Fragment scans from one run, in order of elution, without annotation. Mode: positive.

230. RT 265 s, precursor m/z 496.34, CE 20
[
{51.0681, 27}
{54.0696, 24}
{73.0079, 24}
{78.9404, 26}
{105.0274, 34}
{109.8811, 34}
{140.0871, 29}
{161.1605, 24}
{163.1065, 28}
{164.8167, 25}
{180.1876, 25}
{233.1812, 32}
{275.6964, 28}
{278.2617, 27}
{283.7377, 100}
{321.8041, 30}
{326.3342, 25}
{333.0194, 31}
{354.1367, 24}
{366.0468, 27}
{429.7717, 30}
{429.8355, 52}
]

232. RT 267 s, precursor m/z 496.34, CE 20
[
{54.0796, 54}
{56.9398, 50}
{57.0190, 47}
{69.9917, 49}
{91.0972, 55}
{94.9858, 51}
{111.0048, 50}
{153.8102, 58}
{166.8537, 45}
{177.2069, 50}
{221.9838, 51}
{237.7565, 50}
{237.8784, 51}
{239.2558, 61}
{251.7968, 50}
{252.8838, 49}
{267.2513, 57}
{269.0953, 49}
{283.7392, 100}
{284.0725, 46}
{311.3484, 76}
{331.3855, 48}
{410.8779, 47}
{416.5002, 43}
{429.8358, 63}
{442.5417, 62}
{468.2397, 46}
{480.0555, 53}
]

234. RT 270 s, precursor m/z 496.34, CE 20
[
{57.0304, 62}
{78.9478, 81}
{81.0608, 59}
{190.9648, 75}
{197.9270, 62}
{199.8660, 62}
{209.8495, 78}
{230.0033, 60}
{249.9121, 70}
{283.7377, 100}
{310.2903, 82}
{311.0731, 68}
{323.8176, 79}
{336.3540, 67}
{342.9391, 66}
{420.0496, 67}
{423.4410, 69}
{435.2542, 65}
{440.2412, 94}
]

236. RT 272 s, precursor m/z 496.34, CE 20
[
{52.0563, 25}
{62.0705, 26}
{70.9350, 39}
{73.0275, 26}
{83.0191, 25}
{102.8802, 28}
{111.0923, 26}
{120.0313, 32}
{125.1255, 30}
{133.9419, 29}
{143.1514, 31}
{154.8472, 26}
{170.1667, 24}
{173.1143, 30}
{178.9095, 27}
{183.8911, 29}
{186.8868, 29}
{213.1121, 26}
{217.2466, 25}
{229.0666, 24}
{240.8714, 27}
{243.9699, 24}
{249.0013, 28}
{283.7364, 100}
{331.9751, 31}
{354.8052, 27}
{362.3608, 37}
{403.2185, 26}
{410.8276, 26}
{424.3516, 27}
{425.4929, 32}
{429.8290, 40}
{445.4639, 26}
{473.7161, 31}
]

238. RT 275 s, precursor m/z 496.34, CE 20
[
{53.9397, 44}
{54.0255, 42}
{54.0595, 36}
{63.9719, 39}
{67.0116, 38}
{86.0198, 40}
{88.8652, 35}
{96.8598, 37}
{145.0880, 36}
{156.0976, 39}
{165.9654, 34}
{169.0733, 36}
{170.0922, 42}
{180.1252, 43}
{236.1364, 38}
{283.7378, 100}
{288.1765, 41}
{326.7824, 34}
{339.3248, 44}
{393.8370, 37}
{409.0287, 39}
{413.7008, 35}
{429.8254, 50}
{433.1094, 43}
{442.5300, 60}
{482.0869, 40}
]

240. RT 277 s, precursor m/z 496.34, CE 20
[
{70.0901, 35}
{89.1141, 31}
{93.8894, 36}
{95.0098, 36}
{121.1300, 45}
{143.0409, 38}
{149.1353, 37}
{157.0092, 33}
{166.1664, 33}
{168.2076, 34}
{218.0487, 35}
{281.2672, 47}
{283.7373, 100}
{353.8401, 35}
{376.7292, 34}
{390.7086, 44}
{415.4932, 39}
{429.8211, 47}
]

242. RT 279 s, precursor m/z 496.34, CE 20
[
{54.9708, 30}
{71.0624, 30}
{96.1273, 31}
{139.9526, 29}
{141.0872, 34}
{153.1565, 31}
{164.8984, 26}
{191.0332, 31}
{207.9885, 34}
{224.9350, 30}
{283.7370, 100}
{305.3054, 30}
{338.3287, 38}
{364.0335, 33}
{383.2821, 34}
{398.0961, 29}
{419.6505, 30}
{420.2255, 28}
{449.2590, 24}
{449.2751, 26}
]

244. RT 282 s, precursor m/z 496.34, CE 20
[
{59.9849, 62}
{66.9178, 69}
{70.0036, 61}
{73.0133, 69}
{74.0394, 65}
{75.0082, 63}
{80.8873, 69}
{82.1156, 56}
{127.9560, 66}
{132.1000, 60}
{161.0148, 67}
{202.8915, 60}
{259.1105, 61}
{335.3128, 64}
{344.0287, 62}
{385.3869, 63}
{429.8299, 100}
{460.1171, 59}
{480.0364, 57}
]

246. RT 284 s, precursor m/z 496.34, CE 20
[
{63.0287, 33}
{63.0678, 33}
{69.0921, 34}
{74.9287, 35}
{90.8892, 41}
{95.9000, 34}
{109.0279, 38}
{116.9169, 33}
{117.9704, 45}
{157.7993, 36}
{182.0098, 33}
{211.9252, 33}
{259.1553, 39}
{277.8508, 39}
{279.0166, 36}
{282.3121, 42}
{283.7373, 100}
{315.7935, 39}
{374.8294, 39}
{375.6709, 31}
{380.2462, 37}
{384.2144, 53}
{401.1340, 37}
{429.8304, 52}
]

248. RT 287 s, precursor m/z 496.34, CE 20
[
{69.9303, 47}
{77.9919, 42}
{97.8765, 44}
{116.0718, 49}
{130.1628, 42}
{132.8344, 51}
{136.9355, 45}
{149.1426, 44}
{166.0469, 41}
{192.0034, 48}
{227.9519, 48}
{250.8374, 45}
{272.2114, 48}
{283.7369, 100}
{320.9675, 48}
{429.8334, 65}
{453.8109, 49}
{455.9520, 44}
{460.8764, 43}
{463.3107, 44}
]

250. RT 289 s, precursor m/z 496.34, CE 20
[
{65.9639, 33}
{70.9345, 32}
{83.9669, 28}
{107.0237, 25}
{116.1150, 29}
{119.0793, 29}
{120.8552, 27}
{138.8646, 25}
{146.8596, 38}
{168.2200, 36}
{179.0145, 26}
{202.9854, 29}
{223.2695, 32}
{236.0475, 37}
{241.7753, 32}
{242.2386, 28}
{283.7365, 100}
{289.0563, 33}
{338.3333, 38}
{347.6843, 27}
{392.6655, 28}
{439.0750, 28}
{469.9377, 30}
{476.9066, 28}
{493.5287, 27}
]

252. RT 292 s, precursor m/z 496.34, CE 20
[
{52.0398, 35}
{53.0548, 35}
{60.9848, 44}
{65.0014, 42}
{65.0895, 46}
{66.0096, 58}
{77.0637, 40}
{81.0754, 42}
{94.8704, 41}
{103.9733, 44}
{105.9541, 43}
{111.9741, 41}
{121.9203, 44}
{130.8870, 43}
{133.1520, 46}
{147.1579, 40}
{155.9077, 41}
{246.7913, 45}
{283.7363, 100}
{301.2694, 53}
{303.2935, 58}
{312.9093, 45}
{429.8218, 53}
]

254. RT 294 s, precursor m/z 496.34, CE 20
[
{54.9437, 29}
{55.8903, 27}
{81.9366, 31}
{86.9425, 32}
{115.0661, 31}
{125.8431, 34}
{127.8925, 32}
{136.0684, 29}
{144.8973, 29}
{148.8430, 33}
{150.0117, 36}
{178.9909, 29}
{184.9822, 27}
{189.2234, 36}
{212.2027, 33}
{224.9007, 34}
{241.7782, 41}
{270.0812, 30}
{275.9177, 27}
{281.7718, 32}
{283.7377, 100}
{288.2799, 29}
{331.2355, 30}
{344.6792, 29}
{387.8330, 32}
{402.1616, 31}
]

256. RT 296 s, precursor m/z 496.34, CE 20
[
{52.0418, 29}
{73.9702, 32}
{75.0756, 28}
{93.9781, 31}
{101.9102, 32}
{117.8650, 34}
{186.9750, 34}
{196.0903, 30}
{226.8776, 39}
{233.9377, 34}
{255.1596, 30}
{266.1215, 31}
{267.0482, 32}
{283.7377, 100}
{312.1843, 36}
{346.6804, 32}
{363.8640, 29}
{474.2797, 34}
{477.8551, 33}
]

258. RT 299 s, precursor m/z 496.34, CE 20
[
{53.9814, 50}
{58.0824, 54}
{67.9926, 53}
{70.9805, 50}
{82.1071, 50}
{84.0829, 52}
{124.8603, 45}
{130.0091, 47}
{133.8935, 51}
{159.0167, 47}
{164.9558, 48}
{179.1737, 52}
{181.1607, 52}
{201.8299, 57}
{211.1393, 52}
{257.1194, 59}
{283.7362, 100}
{285.2607, 52}
{296.7878, 48}
{308.9932, 51}
{343.8926, 48}
{362.7491, 49}
{480.7903, 48}
]

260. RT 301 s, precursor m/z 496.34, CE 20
[
{52.9296, 33}
{63.0534, 35}
{92.9548, 43}
{100.1068, 33}
{105.8478, 33}
{110.8531, 40}
{134.9653, 39}
{147.9075, 39}
{173.9898, 39}
{195.1377, 40}
{283.7390, 100}
{298.9533, 35}
{315.9055, 39}
{376.1764, 37}
{479.6880, 38}
]

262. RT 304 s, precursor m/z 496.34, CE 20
[
{51.9358, 41}
{60.0497, 35}
{88.1104, 54}
{98.1126, 41}
{111.8942, 37}
{123.1177, 40}
{132.9660, 40}
{150.0770, 38}
{170.8108, 36}
{181.2289, 37}
{212.0092, 43}
{223.9755, 36}
{224.9382, 35}
{266.3239, 38}
{273.1045, 43}
{283.7370, 100}
{313.7968, 46}
{415.2674, 38}
{458.7606, 36}
{492.9868, 50}
]

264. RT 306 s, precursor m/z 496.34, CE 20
[
{56.9566, 62}
{71.9035, 50}
{76.1116, 55}
{80.9835, 52}
{125.9624, 55}
{129.0141, 46}
{147.8220, 52}
{196.9945, 52}
{221.1570, 63}
{225.0356, 58}
{278.7890, 51}
{283.7375, 100}
{338.3318, 67}
{422.4422, 58}
{429.8149, 68}
{443.2511, 56}
{448.0826, 53}
]

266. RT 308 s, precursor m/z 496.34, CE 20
[
{52.9970, 33}
{57.0588, 40}
{59.0410, 35}
{62.0662, 39}
{76.9467, 38}
{81.9865, 31}
{97.9288, 40}
{113.0681, 33}
{124.8437, 35}
{130.0816, 36}
{143.9240, 36}
{177.8814, 41}
{191.0279, 30}
{199.2158, 36}
{202.1270, 37}
{216.8153, 41}
{236.8117, 34}
{250.8886, 39}
{283.7367, 100}
{291.2982, 36}
{300.1261, 45}
{302.1671, 34}
{341.9159, 33}
]

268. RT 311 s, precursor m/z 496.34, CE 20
[
{62.0361, 27}
{70.9348, 32}
{71.0304, 26}
{74.9170, 28}
{76.9921, 25}
{88.9326, 27}
{92.0398, 26}
{124.8975, 28}
{142.0713, 28}
{144.0590, 32}
{156.9238, 32}
{168.0086, 29}
{172.9135, 27}
{172.9192, 25}
{188.7731, 24}
{197.8504, 25}
{220.1310, 30}
{243.0594, 29}
{283.7372, 100}
{291.1678, 25}
{297.9413, 25}
{302.8236, 26}
{318.3281, 28}
{344.3085, 27}
{352.7301, 27}
{418.1565, 29}
{428.8387, 27}
{439.3000, 35}
{459.0579, 26}
]

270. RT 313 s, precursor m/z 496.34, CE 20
[
{61.9553, 28}
{63.0286, 24}
{68.0714, 30}
{118.1593, 28}
{147.0521, 30}
{150.8176, 23}
{154.9443, 32}
{159.9591, 26}
{164.0517, 33}
{176.1145, 38}
{190.0141, 27}
{244.0194, 36}
{277.9513, 30}
{283.7371, 100}
{325.7971, 31}
{329.0843, 26}
{362.8130, 30}
{398.8510, 29}
{429.8177, 37}
{442.5441, 42}
{466.5115, 25}
]

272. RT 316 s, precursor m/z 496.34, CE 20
[
{50.9266, 24}
{64.8835, 29}
{65.0585, 30}
{68.9488, 30}
{99.0435, 30}
{119.0734, 26}
{210.8418, 25}
{214.0052, 25}
{217.0023, 30}
{274.9034, 28}
{283.7370, 100}
{303.0427, 25}
{403.9232, 27}
{425.6878, 28}
{434.8018, 26}
{449.7979, 33}
]

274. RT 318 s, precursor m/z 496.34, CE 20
[
{58.9628, 37}
{63.0584, 61}
{78.9870, 49}
{80.9880, 40}
{97.9315, 41}
{111.0235, 45}
{154.8842, 43}
{162.1254, 48}
{182.9354, 44}
{192.0854, 45}
{197.9006, 42}
{199.2116, 43}
{231.9582, 42}
{245.7251, 42}
{271.8412, 41}
{283.7357, 100}
{292.8819, 49}
{306.3309, 42}
{340.8042, 56}
{355.0915, 47}
{375.1580, 58}
{429.8072, 67}
{438.8429, 51}
{483.5833, 57}
{491.9244, 46}
]

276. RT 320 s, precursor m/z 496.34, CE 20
[
{61.9957, 52}
{63.9423, 46}
{71.0268, 48}
{79.1137, 50}
{99.9956, 47}
{100.0392, 59}
{102.9422, 54}
{112.0502, 44}
{137.9978, 52}
{140.0014, 52}
{145.9525, 56}
{149.0526, 50}
{153.1473, 56}
{177.2151, 47}
{237.9590, 49}
{246.3045, 49}
{250.1732, 55}
{259.8959, 48}
{262.7651, 52}
{264.0590, 49}
{283.7363, 100}
{295.9995, 48}
{297.6837, 44}
{307.3559, 53}
{344.9998, 47}
{367.7953, 56}
{383.2010, 48}
{425.8612, 48}
]

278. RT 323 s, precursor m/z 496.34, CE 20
[
{52.9208, 37}
{53.9554, 40}
{62.9719, 39}
{71.9500, 42}
{82.1122, 44}
{99.0231, 41}
{106.8611, 41}
{160.9452, 36}
{213.1403, 39}
{283.7363, 100}
{329.4069, 46}
{338.2802, 43}
{341.0743, 58}
{352.0212, 40}
{358.0414, 40}
{403.9359, 42}
{406.1959, 49}
{406.5016, 43}
{429.8000, 66}
{451.1302, 40}
{466.3939, 44}
]

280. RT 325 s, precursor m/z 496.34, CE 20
[
{64.9517, 28}
{66.0640, 23}
{66.9258, 24}
{70.9347, 33}
{75.1040, 29}
{81.0204, 32}
{99.0695, 27}
{111.0135, 25}
{113.8516, 37}
{114.0081, 27}
{162.0249, 24}
{197.1706, 27}
{202.9441, 25}
{227.9080, 28}
{241.7586, 28}
{249.7242, 22}
{283.7376, 100}
{320.2462, 27}
{323.7618, 24}
{344.0885, 28}
{384.0931, 26}
{391.9483, 25}
{425.7642, 26}
{426.8340, 29}
{450.1417, 31}
{484.1543, 27}
{484.9417, 24}
{488.1382, 26}
]

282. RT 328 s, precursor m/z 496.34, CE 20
[
{51.9942, 44}
{54.0133, 51}
{80.8823, 48}
{80.8884, 50}
{111.9110, 49}
{142.8280, 45}
{166.8595, 56}
{182.8333, 48}
{189.0233, 54}
{249.2964, 58}
{261.0546, 47}
{277.9626, 50}
{283.7372, 100}
{288.9673, 51}
{292.2321, 48}
{346.0855, 49}
{377.2036, 43}
{412.3517, 49}
{429.7955, 72}
{457.3740, 43}
{486.1931, 56}
]

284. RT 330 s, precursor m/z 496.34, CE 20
[
{54.0515, 51}
{56.9840, 51}
{75.0312, 52}
{78.0658, 63}
{80.0800, 57}
{80.8692, 67}
{91.8624, 55}
{101.0478, 51}
{106.0225, 53}
{111.0551, 55}
{148.8728, 57}
{171.0768, 56}
{183.2204, 55}
{283.7375, 100}
{400.8302, 52}
{429.9704, 55}
]

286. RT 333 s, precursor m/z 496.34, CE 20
[
{67.9705, 64}
{109.9046, 55}
{112.8621, 54}
{121.9409, 56}
{189.1770, 57}
{191.2208, 52}
{203.0362, 64}
{208.9858, 61}
{227.1958, 62}
{261.7896, 63}
{272.2365, 62}
{282.2684, 78}
{282.8817, 63}
{283.7364, 100}
{297.8065, 59}
{330.9659, 72}
{356.3009, 69}
{396.3503, 54}
]

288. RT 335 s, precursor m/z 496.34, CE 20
[
{50.0485, 38}
{70.9346, 31}
{71.8966, 25}
{105.8976, 26}
{118.9101, 27}
{175.8383, 27}
{207.8512, 32}
{252.0487, 30}
{283.7367, 100}
{327.8224, 32}
{338.2612, 32}
{442.9252, 24}
{448.2343, 25}
]

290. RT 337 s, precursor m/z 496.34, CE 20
[
{53.0153, 25}
{53.9675, 25}
{54.9288, 29}
{63.0012, 24}
{85.8931, 26}
{90.1019, 30}
{99.9562, 25}
{111.1481, 30}
{112.8768, 32}
{196.8522, 24}
{217.0781, 28}
{231.8140, 26}
{231.8179, 26}
{251.9767, 29}
{267.2357, 26}
{280.7223, 32}
{283.7368, 100}
{287.3029, 27}
{292.9221, 26}
{319.7624, 26}
{351.7046, 32}
{356.3714, 29}
{356.7604, 30}
{402.7897, 28}
{427.4630, 26}
{429.7931, 37}
{479.7925, 25}
]

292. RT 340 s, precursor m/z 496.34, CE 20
[
{57.0361, 54}
{61.0306, 46}
{78.9592, 45}
{98.0415, 42}
{118.0023, 44}
{146.8671, 37}
{166.0840, 53}
{190.8553, 46}
{233.9925, 47}
{275.9922, 53}
{283.7371, 100}
{315.7701, 49}
{348.2229, 44}
{356.3228, 43}
{446.0908, 43}
{468.7334, 46}
]

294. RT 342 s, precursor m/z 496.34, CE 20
[
{64.9428, 30}
{70.9346, 33}
{77.1069, 35}
{111.0616, 35}
{111.9158, 36}
{112.0159, 34}
{131.8273, 33}
{143.0102, 36}
{148.8590, 34}
{154.8985, 36}
{171.0496, 33}
{189.1451, 35}
{203.9212, 33}
{233.9220, 33}
{254.8516, 31}
{283.7368, 100}
{283.8372, 52}
{348.7447, 33}
{365.9077, 37}
{399.9325, 36}
{446.1272, 35}
{458.7095, 32}
]

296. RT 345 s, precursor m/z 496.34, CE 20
[
{53.9782, 48}
{59.0303, 42}
{68.0989, 46}
{71.8779, 48}
{74.0033, 46}
{102.0944, 47}
{105.0255, 50}
{112.0186, 47}
{140.9374, 49}
{158.9768, 54}
{164.9160, 45}
{214.8187, 48}
{228.1754, 58}
{273.1199, 47}
{283.7372, 100}
{283.7529, 46}
{283.9354, 52}
{353.3633, 48}
{418.7779, 48}
{429.7825, 61}
{487.5967, 54}
]

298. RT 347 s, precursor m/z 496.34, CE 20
[
{76.0725, 23}
{86.9380, 27}
{94.0448, 26}
{114.0597, 24}
{121.0913, 24}
{141.0376, 31}
{148.1110, 24}
{158.0600, 28}
{202.8468, 32}
{238.8841, 28}
{240.1192, 24}
{283.7370, 100}
{290.2455, 26}
{291.0798, 26}
{396.2124, 28}
{424.4521, 28}
{429.7722, 30}
{468.2943, 33}
]

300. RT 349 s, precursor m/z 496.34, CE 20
[
{51.9000, 51}
{56.8985, 56}
{58.0871, 56}
{70.9217, 54}
{91.9136, 56}
{107.1103, 50}
{151.9842, 54}
{167.1266, 67}
{188.8723, 54}
{191.0163, 65}
{199.2303, 58}
{206.2130, 49}
{209.9358, 70}
{238.7586, 59}
{238.7722, 56}
{281.3504, 62}
{283.7369, 100}
{284.0679, 57}
{315.7643, 59}
{332.9935, 63}
{359.1147, 60}
{376.2712, 54}
{384.0866, 61}
{392.8107, 52}
{481.7598, 62}
]

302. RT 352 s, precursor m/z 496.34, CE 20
[
{51.0215, 28}
{51.0630, 33}
{72.0383, 26}
{73.0051, 28}
{108.0990, 35}
{122.9374, 27}
{154.8072, 30}
{156.1978, 29}
{170.1065, 32}
{180.1096, 31}
{187.8550, 28}
{201.8682, 39}
{283.7372, 100}
{287.9619, 27}
{292.0150, 32}
{313.6794, 29}
{366.1712, 27}
{399.9373, 27}
{416.9952, 27}
{467.9049, 29}
]

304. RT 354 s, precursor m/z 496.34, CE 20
[
{55.0266, 26}
{69.9988, 22}
{70.9349, 30}
{74.9782, 21}
{83.9965, 23}
{95.8689, 24}
{95.9030, 24}
{98.0686, 23}
{102.9751, 24}
{105.0977, 31}
{107.9095, 26}
{122.8726, 26}
{146.8358, 28}
{166.1586, 27}
{175.2168, 27}
{184.0026, 22}
{216.1329, 25}
{224.7957, 21}
{225.0660, 27}
{263.1823, 25}
{278.2929, 26}
{283.7372, 100}
{296.3304, 21}
{299.0761, 26}
{300.3681, 23}
{318.1474, 24}
{358.1732, 26}
{371.8623, 27}
{381.2688, 24}
{392.0055, 26}
]

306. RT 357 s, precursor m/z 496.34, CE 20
[
{69.0017, 63}
{72.0948, 45}
{87.0403, 48}
{94.8776, 51}
{102.0376, 50}
{107.9941, 48}
{109.1405, 50}
{127.0083, 59}
{165.1285, 56}
{165.1676, 56}
{173.0240, 51}
{196.1119, 51}
{197.1157, 57}
{225.8184, 71}
{247.0442, 55}
{280.2215, 54}
{283.7372, 93}
{284.7572, 45}
{386.0960, 58}
{412.0941, 55}
{429.7765, 100}
{480.1029, 54}
]

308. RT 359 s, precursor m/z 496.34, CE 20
[
{54.0758, 38}
{83.9601, 37}
{122.1062, 35}
{125.9082, 37}
{137.0126, 35}
{174.8019, 46}
{219.1311, 35}
{283.7368, 100}
{283.8342, 36}
{309.8000, 34}
{315.7514, 39}
{317.6731, 38}
{325.8633, 33}
{332.9355, 33}
{335.3121, 35}
{335.8099, 35}
{429.7673, 56}
{443.8689, 50}
{450.4366, 38}
{483.9797, 40}
]

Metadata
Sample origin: Homo sapiens
Acquired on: Thermo LTQ XL
Study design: Lipidomic profiling of lung tissue from non-small cell lung cancer patients (adenocarcinoma and squamous cell carcinoma) to find discriminant lipids. Tumor tissue was compared with paired adjacent and distant normal tissue, with discovery and validation sets.
Material: lung tissue
Run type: standard
Method: reversed phase C18 UPLC, LTQ XL
Sample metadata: chromatography: Reversed phase; ACQUITY UPLC BEH C18 (50 x 2.1mm,1.7um)
Title: Tissue Lipidomic Profiling for Detection of Non-Small Cell Lung Cancer
